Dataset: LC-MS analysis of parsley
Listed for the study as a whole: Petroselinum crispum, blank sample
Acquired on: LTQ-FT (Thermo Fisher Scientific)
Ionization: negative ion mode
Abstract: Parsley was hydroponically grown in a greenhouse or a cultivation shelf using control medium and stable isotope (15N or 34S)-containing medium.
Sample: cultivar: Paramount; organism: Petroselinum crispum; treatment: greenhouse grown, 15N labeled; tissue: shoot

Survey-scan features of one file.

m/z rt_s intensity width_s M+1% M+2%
679.282 2450 1.8e4 21 37 -
589.178 2452 5.8e4 19 23 -
511.167 2452 3.0e4 17 26 18
969.418 2452 2.6e4 17 - -
467.178 2452 1.9e4 17 - -
461.167 2454 4.2e4 17 24 -
899.356 2454 2.3e4 12 43 -
865.335 2454 1.9e4 12 51 -
897.434 2454 1.9e4 14 40 -
973.449 2454 1.7e4 14 61 -
362.154 2456 7.1e4 8 10 -
387.203 2456 6.2e4 17 17 -
1245.374 2456 4.9e4 12 45 14
489.104 2456 3.9e4 15 24 -
859.418 2456 2.6e4 15 39 -
781.125 2456 2.5e4 15 - -
803.389 2456 2.2e4 10 41 -
526.246 2456 2.2e4 26 - -
1223.386 2456 1.8e4 12 80 -
613.954 2456 1.7e4 50 - -
415.161 2458 5.8e4 26 - -
737.157 2458 3.9e4 19 33 -
475.128 2458 2.8e4 28 22 -
1169.358 2458 2.8e4 10 53 26
777.320 2458 2.3e4 13 25 -
877.371 2460 7.3e4 20 42 -
823.360 2460 6.0e4 15 43 -
801.355 2460 5.7e4 13 40 11
1143.306 2460 3.6e4 11 55 15
487.092 2460 2.6e4 21 - -
581.620 2460 1.9e4 25 - -
650.052 2460 1.8e4 26 - -
526.231 2460 1.8e4 24 - -
613.938 2460 1.7e4 26 - -
707.314 2462 3.5e4 18 39 -
629.209 2462 2.9e4 15 26 -
1195.300 2462 2.0e4 11 - -
827.297 2465 8.7e4 12 37 13
875.355 2465 5.3e4 18 39 -
487.146 2465 5.1e4 18 22 -
1173.353 2465 2.3e4 12 68 -
413.146 2467 8.9e4 16 18 -
605.152 2467 6.0e4 12 20 -
679.340 2467 5.5e4 14 30 -
759.309 2467 4.0e4 16 36 -
767.204 2467 2.4e4 14 37 -
1225.347 2467 2.3e4 12 53 -
567.266 2467 2.2e4 14 28 -
327.145 2467 1.8e4 16 - -
919.346 2467 1.7e4 16 42 -
523.277 2467 1.7e4 14 - -
445.212 2469 4.2e4 14 19 -
561.183 2469 2.5e4 16 - -
779.335 2469 2.0e4 16 32 -
471.245 2472 6.3e4 14 18 -
365.182 2472 4.4e4 16 - -
479.214 2472 2.1e4 14 22 -
587.162 2472 1.9e4 20 35 -
627.251 2472 1.8e4 16 - -
923.377 2472 1.8e4 16 40 -
871.381 2472 1.7e4 29 34 -
629.245 2474 6.5e4 16 30 -
503.178 2476 4.6e4 16 21 -
973.450 2476 2.6e4 11 43 -
971.434 2476 2.1e4 16 - -
519.115 2479 4.1e4 16 28 -
669.261 2481 8.2e4 27 25 -
723.178 2481 5.7e4 16 34 -
631.261 2481 4.5e4 13 30 -
385.114 2481 3.4e4 20 22 -
785.345 2481 3.0e4 13 33 -
623.256 2481 2.8e4 25 33 -
641.303 2481 2.8e4 33 - -
485.224 2481 1.8e4 18 - -
767.168 2481 1.8e4 23 49 -
875.319 2483 6.6e4 13 39 9
613.214 2483 3.0e4 13 34 -
505.149 2483 2.6e4 23 26 -
773.251 2483 2.4e4 13 37 -
277.130 2483 2.1e4 25 - -
921.325 2483 1.7e4 21 53 -
733.219 2485 3.8e4 14 32 -
497.224 2485 3.6e4 17 22 -
783.329 2485 1.9e4 32 35 -
565.251 2487 4.3e4 32 - -
715.246 2487 3.9e4 14 34 -
623.198 2487 3.0e4 20 30 -
799.303 2487 2.2e4 14 40 -
519.245 2487 2.0e4 28 32 -
917.294 2487 1.9e4 18 38 -
931.345 2487 1.8e4 14 - -
667.282 2487 1.8e4 21 33 -
697.235 2487 1.8e4 17 30 -
339.086 2489 8.9e4 10 15 -
853.332 2489 7.0e4 14 42 11
757.256 2489 5.8e4 20 34 -
679.282 2489 2.7e4 18 27 -
959.340 2489 2.2e4 16 58 -
581.653 2489 1.7e4 16 - -
607.298 2489 1.7e4 12 31 -
